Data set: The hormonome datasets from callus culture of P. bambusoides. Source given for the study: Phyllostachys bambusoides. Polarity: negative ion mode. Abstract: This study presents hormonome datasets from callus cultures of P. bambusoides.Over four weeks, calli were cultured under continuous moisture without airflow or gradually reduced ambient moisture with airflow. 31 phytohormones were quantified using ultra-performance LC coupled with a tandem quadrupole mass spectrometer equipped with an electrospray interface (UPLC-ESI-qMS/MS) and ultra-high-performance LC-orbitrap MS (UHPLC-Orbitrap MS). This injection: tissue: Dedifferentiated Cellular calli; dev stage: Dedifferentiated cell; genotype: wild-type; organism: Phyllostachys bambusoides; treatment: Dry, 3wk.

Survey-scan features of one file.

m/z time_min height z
289.012 6.74 7.1e3 -
291.118 6.74 2.3e3 -
289.144 6.75 2.6e3 -
289.187 6.77 2.5e3 -
289.138 6.80 1.2e3 -
291.161 6.81 2.0e3 -
291.009 6.81 1.6e3 -
289.120 6.83 9.9e3 -
291.096 6.87 7.1e5 -
289.084 6.89 1.4e4 -
289.144 6.91 2.7e3 -
291.145 6.95 1.6e5 -
289.032 6.99 1.9e3 -
291.182 7.02 7.3e4 -
291.072 7.03 9.5e3 -
289.166 7.03 2.3e6 -
291.171 7.04 3.9e4 -
291.136 7.05 7.4e4 -
289.092 7.08 2.3e5 -
289.084 7.10 8.4e3 -
291.161 7.15 2.2e3 -
290.988 7.15 1.6e3 -
291.091 7.18 8.6e4 -
289.120 7.20 3.5e3 -
291.145 7.21 2.9e5 -
289.111 7.21 4.6e3 -
291.171 7.24 7.3e4 -
289.166 7.25 4.1e6 -
291.099 7.27 1.3e4 -
291.008 7.31 1.4e3 -
289.062 7.32 2.2e4 -
289.084 7.33 9.1e3 -
291.196 7.36 2.1e3 -
289.121 7.36 1.0e4 -
289.012 7.36 6.2e3 -
291.160 7.40 2.8e3 -
290.988 7.41 1.5e3 -
289.130 7.45 3.5e5 -
291.091 7.48 1.3e5 -
289.113 7.48 4.5e3 -
289.049 7.49 3.8e3 -
289.153 7.49 1.8e3 -
141.056 7.53 1.9e4 -
141.067 7.55 8.7e2 -
141.031 7.56 3.8e3 -
136.991 7.58 4.9e3 -
140.986 7.59 4.7e4 -
137.004 7.59 2.4e3 -
141.050 7.62 2.3e3 -
141.067 7.63 1.3e3 -
137.020 7.64 3.6e4 -
137.044 7.67 1.4e3 -
141.017 7.67 5.3e4 -
137.036 7.68 3.3e3 -
140.994 7.73 8.0e2 -
141.050 7.73 3.5e3 -
136.992 7.74 4.5e3 -
137.097 7.74 1.2e3 -
140.986 7.77 5.3e4 -
137.036 7.79 3.1e3 -
137.029 7.80 6.8e2 -
137.030 7.82 1.1e3 -
137.020 7.84 2.6e3 -
137.036 7.88 3.1e3 -
137.097 7.89 5.5e2 -
136.974 7.95 1.3e3 -
137.021 7.95 4.4e2 -
137.036 7.96 3.3e3 -
140.986 7.97 4.9e4 -
141.056 7.98 3.5e4 -
136.999 7.99 1.2e3 -
137.061 8.00 5.1e3 -
141.050 8.00 4.6e5 -
136.991 8.01 3.7e3 -
137.020 8.01 1.5e3 -
137.024 8.09 1.8e5 -
141.056 8.16 9.8e3 -
137.004 8.18 1.6e3 -
140.986 8.20 5.4e4 -
136.991 8.21 4.0e3 -
137.044 8.21 1.1e3 -
137.061 8.21 3.0e3 -
137.097 8.24 1.6e3 -
137.036 8.28 2.9e3 -
141.092 8.30 1.4e4 -
136.999 8.32 1.2e3 -
141.056 8.35 1.8e4 -
141.002 8.38 1.9e3 -
137.097 8.39 6.9e2 -
136.991 8.41 3.8e3 -
137.044 8.41 9.2e2 -
137.061 8.45 2.2e3 -
137.049 8.45 1.4e3 -
137.052 8.49 1.4e3 -
141.031 8.51 3.5e3 -
137.044 8.53 6.0e2 -
136.999 8.55 8.1e2 -
137.097 8.56 8.5e2 -
141.038 8.58 1.8e3 -
141.067 8.59 1.4e3 -
